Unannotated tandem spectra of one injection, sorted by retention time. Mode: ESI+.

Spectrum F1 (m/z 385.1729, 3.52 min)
84.0803 908
99.0475 681
125.0841 795
126.0936 727
153.1415 636
173.1317 863
178.0004 659
180.0994 931
182.1384 636
205.1217 681
235.8990 636
243.0920 636
244.0788 636
252.0688 636
262.0960 704
278.1342 976
299.1560 681
306.1535 818
307.6743 840
311.1033 659
311.1628 704
314.2113 659
316.9606 659
328.1263 886
342.9633 999
367.1565 749
375.1693 931
376.1677 749

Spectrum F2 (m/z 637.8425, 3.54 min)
86.0966 58
120.0823 42
133.1096 42
180.1035 53
185.1119 41
185.1583 66
229.1546 999
230.1544 159
231.1615 74
333.1566 70
337.1925 41
341.1943 42
342.2232 57
355.1536 41
502.2451 49
517.3210 85
523.7698 54
524.2675 58
545.3025 177
546.3046 47
583.3270 104
584.3134 112
621.6572 49
629.1171 45
631.3154 54
634.3187 59
635.2932 61
636.2461 64

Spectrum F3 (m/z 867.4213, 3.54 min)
132.0048 102
166.0883 125
180.1013 451
181.1037 170
206.1335 93
211.1798 93
253.1950 112
303.1654 131
369.6574 135
383.0334 112
423.1450 90
428.1838 125
429.1859 90
440.1777 999
441.1112 106
441.1906 327
448.0470 115
471.3562 112
475.9080 115
532.1732 102
534.2667 106
559.7775 90
565.3298 90
566.2645 147
683.6627 128
692.0444 102
784.2549 99
867.4276 295

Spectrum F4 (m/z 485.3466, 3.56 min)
193.1051 296
213.1120 277
225.1515 277
249.1642 324
252.1872 444
253.1861 268
286.0926 277
286.9653 407
287.0978 361
288.2055 527
289.2397 315
301.1418 324
303.1733 268
305.2266 268
322.1974 324
343.1650 268
350.3016 296
359.1585 546
385.2640 351
395.2913 768
403.0217 277
411.2809 444
413.3132 999
421.0905 305
429.2933 555
431.3148 814
438.2992 361
482.3374 305

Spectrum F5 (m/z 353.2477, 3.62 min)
95.0872 43
103.9391 48
116.0704 46
143.0865 66
145.0985 78
155.0835 41
157.1028 44
159.0883 54
159.1159 113
161.1332 53
171.1301 60
180.1007 53
185.1331 44
195.1113 49
197.1311 89
199.1529 42
211.1436 56
213.1703 42
223.1555 58
224.1342 44
225.1591 66
234.1081 54
243.1365 63
311.2027 49
325.2376 68
332.6802 42
335.2313 56
353.2495 999

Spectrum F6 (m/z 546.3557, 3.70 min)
86.0615 86
86.0973 65
104.8548 80
110.0652 105
123.0392 63
142.0726 82
156.0783 312
204.0955 63
225.1439 65
229.1584 92
272.0911 63
298.0711 69
342.3624 65
405.2062 77
419.1266 63
419.2247 77
421.2408 67
422.2511 71
457.6643 88
488.1632 86
507.2253 67
510.3333 82
511.3327 77
529.3408 107
543.3926 80
544.6250 65
544.7092 92
546.3592 999

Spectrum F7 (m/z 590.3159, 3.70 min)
164.0697 35
211.1237 28
343.1655 999
344.1693 204
345.1723 33
466.2342 45
467.2398 46
590.3080 23

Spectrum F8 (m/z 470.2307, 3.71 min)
147.1159 84
156.0798 161
160.1266 74
175.0772 72
180.1217 122
187.1455 76
201.1618 66
211.0837 68
254.1181 74
284.1361 122
285.1268 122
344.1765 117
345.0967 109
345.1453 999
345.1939 99
346.1439 340
347.1574 84
353.2699 82
377.2882 87
409.4215 76
421.0160 68
431.1620 70
450.2912 87
460.2489 80
468.2120 136
468.2448 130
468.3104 142
470.2364 229

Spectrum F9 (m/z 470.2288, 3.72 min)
99.9878 69
107.0781 71
129.1034 77
156.0742 91
179.1042 71
180.0998 85
194.1157 77
197.0317 71
219.1156 65
224.1101 65
258.1823 65
266.0986 71
284.1355 101
285.1616 83
301.1688 81
304.0759 67
327.1315 115
343.1718 85
344.1763 164
345.0617 115
345.1436 999
388.1563 83
406.1716 67
414.3170 75
415.3144 83
468.2636 156
468.3262 144
470.2343 212

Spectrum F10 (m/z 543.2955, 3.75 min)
152.0743 109
156.0746 117
157.0759 95
157.0931 98
180.1016 95
211.1429 98
253.1658 126
268.1217 112
271.1447 212
272.1501 95
295.2452 95
297.1646 413
308.0514 95
355.2570 321
380.0894 98
404.1980 215
411.2298 112
418.2184 187
419.2181 346
420.2214 290
421.2388 327
461.4957 148
492.3067 114
510.3267 95
529.3630 120
530.1910 112
540.3799 265
543.2982 999

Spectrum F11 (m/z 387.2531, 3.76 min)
99.0470 107
119.0920 99
127.0733 87
131.0872 122
145.1010 193
166.0858 158
172.0838 81
173.0953 97
173.1256 87
191.1044 120
213.1596 193
245.1519 120
273.1774 91
287.2071 85
291.1674 89
299.2050 105
303.1730 83
327.2256 89
333.2267 158
341.2419 91
343.1624 89
351.2344 413
353.2307 91
362.2855 87
369.2436 478
370.2454 97
371.2513 122
387.2549 999

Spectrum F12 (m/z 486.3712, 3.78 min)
157.0957 118
161.1336 143
166.0913 130
180.1059 140
199.0937 99
215.1525 118
232.0452 130
232.1331 143
261.1976 105
313.2156 130
318.0075 152
339.2048 105
344.1691 96
353.2451 270
361.1736 112
362.0415 115
395.2986 102
431.1083 152
450.2677 208
451.2131 109
451.3531 186
463.7170 109
466.2915 109
467.2474 105
468.3637 230
481.9558 112
484.3113 428
486.3701 999

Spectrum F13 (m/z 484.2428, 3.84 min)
134.0558 90
148.0750 74
152.0703 94
180.1017 164
194.0763 72
197.1056 82
201.1307 82
227.1838 76
244.8818 74
252.1868 76
271.1375 102
271.2482 98
291.1516 74
322.1810 80
325.0953 72
330.1581 88
331.1368 92
331.1624 113
342.0312 70
343.1652 68
359.1596 999
360.1598 135
410.1674 72
438.1759 76
448.2155 78
482.1884 78
482.2293 186
484.2387 256

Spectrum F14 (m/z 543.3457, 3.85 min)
159.1178 31
169.0983 28
204.0986 34
218.0814 31
238.0513 28
242.8745 27
383.6819 28
404.1964 35
408.6769 30
410.3451 151
418.2218 35
427.3684 307
428.3659 103
428.4119 27
430.3508 28
445.1922 35
445.3784 999
446.3116 31
446.3841 269
447.2677 40
447.3807 29
448.2692 26
463.3864 140
464.3900 90
481.2416 35
503.2288 26
518.2567 27
540.3145 35

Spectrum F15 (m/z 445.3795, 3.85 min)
83.0852 446
172.0795 364
175.8709 432
195.1422 391
198.0605 378
201.0141 472
225.1739 405
244.1923 500
246.0678 405
321.1125 432
335.2440 783
353.2444 999
354.0764 432
354.2491 621
356.2730 391
369.2834 540
371.2628 797
371.6973 405
372.2536 580
385.1214 486
411.2832 378
427.3555 486
428.2349 675
431.1754 391
438.7289 500
443.2721 391
443.3308 580
443.7493 419

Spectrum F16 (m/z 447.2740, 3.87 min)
80.9531 41
120.0798 49
125.0877 60
129.0910 46
137.1325 43
138.0965 77
143.0851 41
180.1034 74
229.0657 45
249.1746 58
265.1741 69
298.7666 45
299.1362 46
305.1898 45
305.9067 51
322.0864 43
330.1558 51
347.1908 54
376.1078 45
383.0222 55
395.2974 100
399.7523 58
414.3066 52
431.3446 51
445.1596 91
445.2081 45
445.2773 52
447.2719 999

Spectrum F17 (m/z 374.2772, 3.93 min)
107.0861 24
119.0849 28
131.0851 26
133.1012 33
145.1018 50
147.1166 36
157.1008 23
159.1150 62
161.1317 36
171.1173 30
173.1336 22
175.1478 25
185.1324 36
199.1476 49
207.1385 27
213.1647 87
227.1796 24
241.1951 33
245.1521 41
247.1689 36
259.1681 23
261.1847 32
313.2169 26
337.2531 53
355.2632 999
356.2671 301
357.2693 32
374.2769 67

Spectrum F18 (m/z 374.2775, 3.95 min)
95.0847 24
107.0851 22
119.0844 33
131.0854 30
133.1001 39
145.1003 53
147.1172 48
157.1012 22
159.1178 65
161.1323 29
171.1169 35
173.1304 28
185.1326 30
199.1481 31
207.1382 28
213.1639 84
214.1682 24
215.1774 25
227.1780 23
241.1951 35
245.1546 53
247.1695 35
313.2172 25
337.2512 50
355.2638 999
356.2664 321
357.2698 45
374.2765 84

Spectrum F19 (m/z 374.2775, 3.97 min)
119.0842 49
121.1007 27
143.0870 22
145.1016 51
147.1154 30
159.1156 37
160.1199 26
161.1341 41
171.1174 26
173.1339 31
199.1487 37
201.1608 25
211.1468 27
213.1649 98
214.1638 22
221.1520 24
227.1431 20
241.1982 33
245.1589 36
247.1657 37
261.1849 27
313.2150 39
337.2531 51
355.1908 29
355.2635 999
356.2666 256
357.2689 39
374.2751 80

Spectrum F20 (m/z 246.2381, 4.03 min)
88.0763 52
95.0848 70
96.9491 54
100.0755 33
107.0812 60
143.0018 60
143.9911 58
144.0699 79
152.0709 70
157.0221 41
159.1194 50
171.0833 60
183.0892 48
196.0888 50
199.0568 48
202.1829 50
213.1671 39
217.1042 52
224.1235 60
228.2094 50
228.2351 37
244.2092 39
246.2415 999

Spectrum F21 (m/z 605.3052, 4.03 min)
120.0823 190
160.0770 106
164.0689 106
166.0862 126
180.1018 999
181.1036 123
243.1136 135
245.1917 100
283.1129 132
285.1134 115
287.1344 118
299.1379 169
300.1424 141
301.1543 333
302.1543 109
303.1675 761
304.1829 169
305.1567 181
344.1753 166
429.2267 155
480.2096 178
481.2174 187
482.2330 187
509.1542 106
517.2407 126
548.6432 103
603.2726 264
603.3440 164

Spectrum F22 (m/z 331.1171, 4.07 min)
99.9869 68
135.0781 68
137.0358 76
149.0608 498
170.9967 70
173.1053 104
199.0873 82
216.0984 70
218.1018 115
226.0570 68
235.1697 82
242.0726 84
259.1114 73
265.1568 84
271.1078 84
287.1337 79
289.2361 79
289.8986 73
299.1359 180
307.1336 82
307.9267 70
309.1426 93
309.1902 96
313.2790 104
322.1197 90
329.1836 84
329.2408 76
331.1140 999

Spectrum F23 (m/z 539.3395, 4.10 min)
109.0991 92
130.0486 92
131.0840 103
135.1175 118
148.0607 295
149.0598 109
159.1211 109
180.8754 92
183.1168 98
199.1472 111
209.1318 173
211.1474 170
213.1656 212
223.1688 111
227.1488 195
253.1965 157
255.1785 107
295.2462 125
319.2397 260
337.2559 584
484.3054 999
485.3059 184
502.3156 514
503.3201 284
504.3370 140
520.3266 542
521.3316 138
522.3427 125

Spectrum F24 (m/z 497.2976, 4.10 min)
85.0611 92
121.0998 89
133.1018 118
141.0607 89
147.1215 89
159.1184 147
161.1356 95
183.1148 118
200.1481 153
212.1040 95
214.9978 89
215.1801 101
253.1946 115
255.2020 101
271.2020 124
356.1222 104
379.3020 127
381.3200 288
383.3207 95
399.3292 999
400.3358 207
401.3316 115
416.1383 107
417.3354 610
418.3363 138
452.8445 92
465.1842 98
477.1364 101

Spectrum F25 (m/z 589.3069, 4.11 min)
164.0703 48
180.1000 48
211.1214 42
224.1312 36
283.1422 30
318.1550 24
331.1649 30
333.1857 92
343.1660 999
344.1184 31
344.1698 159
345.1758 50
346.1965 88
347.1996 44
348.2033 58
392.1972 23
406.2147 29
411.2201 28
462.2007 51
463.2141 43
464.2147 211
465.2234 145
466.2289 65
467.2313 74
509.1893 28
527.2023 39
587.2863 172
589.3006 347

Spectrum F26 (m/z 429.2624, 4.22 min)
96.0903 24
109.1050 30
124.0766 33
144.0956 25
147.1210 56
149.1109 25
164.1112 23
215.1501 24
246.1410 29
279.2168 25
281.2282 41
299.1427 34
312.6688 25
343.2581 27
353.2474 34
355.2617 26
366.1861 26
371.2622 37
377.7816 24
397.3049 27
406.1147 24
409.2122 37
415.2541 36
417.7445 34
422.7542 24
427.1771 39
427.2734 32
429.2642 999

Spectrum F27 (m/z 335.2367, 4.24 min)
81.0726 357
123.0816 336
147.1199 296
161.0932 428
169.0993 255
181.1028 347
197.0560 367
206.1231 255
209.1365 999
213.9683 255
227.1444 530
252.1924 377
269.2292 347
274.1606 347
280.0686 275
283.1048 377
285.1659 357
297.2498 265
304.0178 255
312.0864 296
315.0755 275
315.3690 418
317.2042 479
317.2302 326
319.0303 398
319.6674 265
322.1443 275
323.1437 347

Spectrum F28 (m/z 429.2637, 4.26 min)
93.0716 34
115.0843 31
124.0152 27
124.0456 30
136.0704 31
152.0613 25
161.1388 42
171.1211 34
173.1356 25
177.0332 31
181.1195 28
189.1317 26
205.0958 30
223.2505 35
252.1928 27
296.2092 27
300.1495 26
306.2292 29
307.2427 25
321.1933 30
329.1529 25
371.1341 25
371.2552 31
374.1605 28
389.2697 35
427.2179 37
427.3015 42
429.2635 999

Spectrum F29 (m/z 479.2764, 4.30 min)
123.0548 178
133.1094 78
147.8900 72
197.0768 66
237.0866 95
255.0963 505
256.0902 71
284.1966 69
286.2153 270
287.2145 131
304.1791 94
330.2094 81
347.2317 238
348.2382 77
365.3189 69
378.6794 77
381.3276 68
383.3311 137
418.2590 999
419.2550 71
426.3094 71
427.2995 78
462.2517 631
463.2472 202
476.2078 68
477.2429 66
477.3515 74
479.2782 696

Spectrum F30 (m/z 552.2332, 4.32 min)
163.1421 41
172.9401 36
201.1641 111
267.1010 39
340.1936 35
361.0624 38
395.2253 184
396.2246 42
401.6554 36
411.2254 70
413.1713 48
413.2367 493
414.2435 141
417.1364 39
431.2482 163
432.2514 91
449.2597 85
493.1360 54
493.1923 229
494.1897 76
511.2013 276
512.2123 103
529.2120 999
530.2164 345
531.1804 41
531.2167 106
532.2125 38
549.3373 39

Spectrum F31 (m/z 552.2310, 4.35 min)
121.1001 30
133.1052 35
136.9225 38
175.1490 32
269.1033 41
324.1512 31
395.2249 187
396.2326 61
401.0836 25
411.2161 25
413.1776 38
413.2373 584
414.2406 120
415.2384 66
431.2449 268
432.2519 200
449.2554 87
450.2612 34
493.1987 316
494.1953 97
511.2057 409
512.2092 104
513.1827 36
513.2372 33
529.2153 999
530.2172 290
531.2161 92
547.2244 36

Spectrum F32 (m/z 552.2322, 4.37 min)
136.9200 50
159.1137 37
161.1319 37
163.1465 39
251.0985 32
265.0851 28
269.1041 40
347.1989 33
395.2253 193
396.2265 57
397.2348 28
403.1014 32
413.2379 586
414.2402 76
431.2450 231
432.2533 76
449.2552 95
493.1916 221
494.1992 102
495.1925 32
511.2027 389
512.2003 114
513.2047 28
529.2150 999
530.2200 224
531.2198 70
547.2271 65
552.2316 38

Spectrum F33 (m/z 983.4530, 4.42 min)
142.9378 141
201.1592 130
357.2805 392
358.2839 53
395.2270 133
396.2260 65
413.2020 74
413.2337 314
414.2447 94
431.2476 277
442.2119 57
449.2646 85
493.1925 511
493.8787 50
494.1948 147
511.2092 565
511.2892 90
512.2079 158
517.2343 135
529.1711 130
529.2132 999
530.2128 211
531.2253 125
867.4685 141
869.4861 56
885.4788 424
886.4996 378
887.4885 94

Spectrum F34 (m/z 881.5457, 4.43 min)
147.1168 30
159.1152 69
161.1314 62
173.1320 43
185.1302 25
199.1461 38
254.2042 21
309.2590 25
337.2535 111
338.2560 25
355.2636 800
356.2653 152
357.2740 48
373.2747 999
374.2795 239
375.2831 24
391.2851 110
392.2846 34
409.2959 582
410.3001 157
783.5793 35

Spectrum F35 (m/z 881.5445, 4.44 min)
159.1169 52
161.1306 93
173.1332 44
175.1474 41
213.1664 67
215.1790 45
227.1812 55
241.1924 41
254.2044 38
309.2529 41
337.2520 173
355.2642 804
356.2666 204
357.2711 77
367.3015 68
373.2741 999
374.2764 193
385.3127 298
386.3160 159
391.2832 173
403.3203 180
404.3274 80
405.3246 46
409.2971 707
410.2966 174
784.5853 62
877.6748 61
878.6803 95

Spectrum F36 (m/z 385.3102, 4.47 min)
107.0888 65
109.1014 102
119.0858 125
121.0991 69
129.0924 85
133.1037 92
143.0847 69
145.1035 69
147.1166 99
149.9409 67
159.1182 169
161.1327 77
163.0333 69
173.1339 153
213.1620 95
214.1670 137
227.1780 115
229.1911 74
241.1973 65
254.1922 77
269.1946 63
322.9264 63
349.2973 127
367.3006 164
368.3023 113
383.2579 93
383.3273 123
385.3123 999

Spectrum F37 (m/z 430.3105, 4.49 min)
83.0866 92
86.0975 160
95.0833 83
107.0853 89
131.0814 97
144.0820 135
152.0693 83
191.1798 109
200.9548 112
201.1252 94
215.1805 97
229.2177 92
253.1978 77
255.2183 77
262.1071 97
265.1468 86
268.7439 115
269.9090 94
295.2538 92
323.2339 83
359.0585 92
369.2744 83
383.1187 100
397.3131 97
408.0468 83
413.3063 115
428.2669 120
430.3109 999

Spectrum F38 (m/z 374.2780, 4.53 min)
119.0851 29
133.1012 27
145.1015 53
147.1166 29
157.1021 24
159.1174 59
161.1323 22
171.1174 29
173.1320 25
185.1325 39
187.1474 20
199.1482 61
211.1482 24
213.1645 67
227.1427 23
227.1798 53
239.1799 95
245.1540 71
247.1693 29
254.2036 64
255.2090 24
273.1851 32
319.2439 25
337.2531 57
355.2638 999
356.2672 300
357.2697 32
374.2782 103

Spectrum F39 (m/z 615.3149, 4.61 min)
121.1000 68
146.0579 87
159.1177 54
172.9416 142
202.0833 489
213.9697 120
272.9975 62
303.1690 71
311.1323 142
313.1524 808
314.1563 322
325.1499 420
326.1635 83
365.1527 77
367.1607 84
413.2372 398
431.2455 71
432.2433 53
490.2263 82
493.1923 179
494.1853 56
511.1963 290
512.1951 103
529.2087 89
530.2052 61
593.2537 65
613.3033 276
615.3190 999

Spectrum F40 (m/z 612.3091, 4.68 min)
124.0770 27
134.0978 26
146.0572 93
180.1022 172
188.0676 44
190.0841 70
202.0840 546
203.0877 22
281.1644 47
301.1496 28
303.1711 178
304.1720 30
311.1385 28
313.1523 999
314.1529 115
325.1525 426
326.1560 47
343.1668 27
344.1698 26
347.1301 48
365.1403 57
366.1505 34
367.1658 38
377.1415 22
468.2499 41
490.2337 115
506.1961 32
593.3340 36

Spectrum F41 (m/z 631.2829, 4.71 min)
187.1512 115
188.0210 89
245.1869 102
253.1365 115
254.0956 97
256.9724 145
272.0831 135
297.1142 84
303.1691 171
331.1279 87
341.1203 89
343.1485 112
346.1475 92
347.1242 492
359.1457 105
362.1425 89
365.1381 484
377.1429 122
381.1226 94
400.1401 125
401.1372 153
452.1865 87
506.2033 145
508.2084 102
509.1913 89
510.2198 87
528.1747 87
631.2822 999

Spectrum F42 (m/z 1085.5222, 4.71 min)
180.1031 103
236.0601 73
240.0547 78
303.1743 223
313.1579 69
329.1156 64
347.1298 306
365.1396 338
366.1467 64
399.1196 73
401.1281 85
452.1886 106
506.1884 145
508.2048 115
593.3284 135
594.3248 120
615.3195 105
630.2629 64
631.2766 999
632.2793 544
633.2734 78
637.3068 80
729.2797 80
730.2577 73
736.2349 64
783.1714 69
1083.4814 73
1085.5159 244

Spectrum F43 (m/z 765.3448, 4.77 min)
121.0841 98
133.0822 74
180.1052 208
182.0930 80
193.1251 98
221.1498 77
284.1265 74
297.1206 205
299.1421 999
301.1575 101
303.1697 104
313.1531 104
345.1864 80
360.1817 74
379.0304 107
464.2201 235
474.1646 137
475.1761 610
476.1851 166
477.1797 101
510.9724 104
578.7943 89
593.3157 77
620.2658 107
640.2685 217
652.3343 77
652.8364 128
727.0213 80

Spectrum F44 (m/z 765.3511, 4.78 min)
115.1244 74
162.0957 81
180.1004 330
188.0698 145
222.1143 74
274.1144 76
299.1402 488
301.1160 79
303.1685 402
321.9669 71
369.1473 117
428.9360 84
464.2154 145
465.2213 92
475.1749 999
475.4469 94
476.1696 168
478.1844 145
577.2026 76
591.3113 119
601.1229 81
640.2492 150
641.2613 165
703.5596 71
725.0197 74
727.2957 71
753.3002 97
765.3454 450

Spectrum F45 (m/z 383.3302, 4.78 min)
81.0690 718
83.0789 252
86.1012 320
109.1007 466
116.9816 252
135.1154 369
136.0637 330
137.0898 252
147.0221 281
165.1631 417
185.1328 611
187.1450 417
203.0845 271
203.1017 271
225.0578 320
231.0279 359
236.0234 310
287.9501 301
297.0975 271
325.6882 349
345.9947 301
349.1886 427
350.9963 427
365.3528 330
371.0728 291
381.2105 369
381.2575 262
383.3348 999

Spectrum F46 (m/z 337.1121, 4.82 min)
98.9861 230
119.0896 379
152.9544 299
166.0959 207
180.0995 999
196.1724 207
205.1178 333
216.0566 276
220.0736 310
236.0553 253
258.0519 218
259.0667 264
268.9986 276
274.0912 310
284.0873 344
301.1586 322
303.1721 620
304.1503 390
316.1316 390
317.1441 333
319.1673 333
320.1727 310
324.1462 276
324.8588 333
327.1890 333
329.1164 310
335.1514 218
335.2162 482

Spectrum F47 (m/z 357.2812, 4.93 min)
85.0276 142
91.0541 95
93.0714 101
121.1006 91
133.1042 78
148.1264 97
159.0776 65
159.1013 57
161.1292 89
162.1395 55
165.0773 59
175.1447 66
181.1224 78
186.1355 65
195.1403 61
241.9231 53
247.1753 55
249.1774 99
254.2549 61
263.2080 55
286.9162 55
289.2224 63
297.2068 59
298.2327 97
299.1610 55
308.1269 55
330.1676 55
357.2777 999

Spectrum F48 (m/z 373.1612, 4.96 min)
97.0694 107
121.1039 120
139.0723 81
154.9857 145
159.1213 84
166.0903 126
173.1273 78
180.0367 87
188.1510 84
204.0932 84
209.1142 91
215.0968 113
238.1020 71
271.9333 91
296.9307 78
299.1208 81
307.6924 97
318.1640 91
334.1616 81
336.3252 359
353.3470 155
355.2631 423
355.3396 149
359.0195 155
371.2724 84
371.2980 100
371.3667 854
373.1601 999

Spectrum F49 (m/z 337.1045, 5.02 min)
81.0323 62
82.9785 44
133.0995 58
160.0781 38
165.0932 55
167.0847 36
179.8939 62
180.1035 108
181.1040 49
195.1160 67
212.0774 42
230.9489 47
264.1907 38
296.1579 46
302.9332 38
310.9088 62
314.1710 36
315.1366 53
316.1422 46
320.6664 42
321.1251 60
321.1848 53
322.2446 51
329.6878 58
335.1865 36
335.2229 35
335.3134 51
337.1062 999

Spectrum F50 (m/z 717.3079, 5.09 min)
154.0974 53
166.0851 31
197.1064 39
216.9663 36
225.1042 35
239.1129 38
245.1695 43
251.1974 31
271.1460 44
281.2576 34
295.9402 31
299.1396 999
300.1443 124
351.1526 34
431.1357 66
431.1746 152
432.1780 61
454.1695 38
465.4689 32
495.9303 31
500.1385 34
515.3331 36
547.7986 31
585.2798 105
586.2775 66
596.4002 34
623.7325 37
696.8380 50

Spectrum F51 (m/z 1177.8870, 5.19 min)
195.1373 21
275.2006 25
339.2696 33
357.2794 999
358.2827 270
359.2854 33
375.2896 97
376.2931 25
785.5936 335
786.5975 177
787.6017 46

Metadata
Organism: Homo sapiens
MS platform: impact
Study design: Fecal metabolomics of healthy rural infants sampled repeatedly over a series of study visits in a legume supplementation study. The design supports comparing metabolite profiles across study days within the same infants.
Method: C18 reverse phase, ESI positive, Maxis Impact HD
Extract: ethanol-water (9:1)
Material: feces
Time: day 0
Clinical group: healthy
Title: Malawi Legume Study
Repository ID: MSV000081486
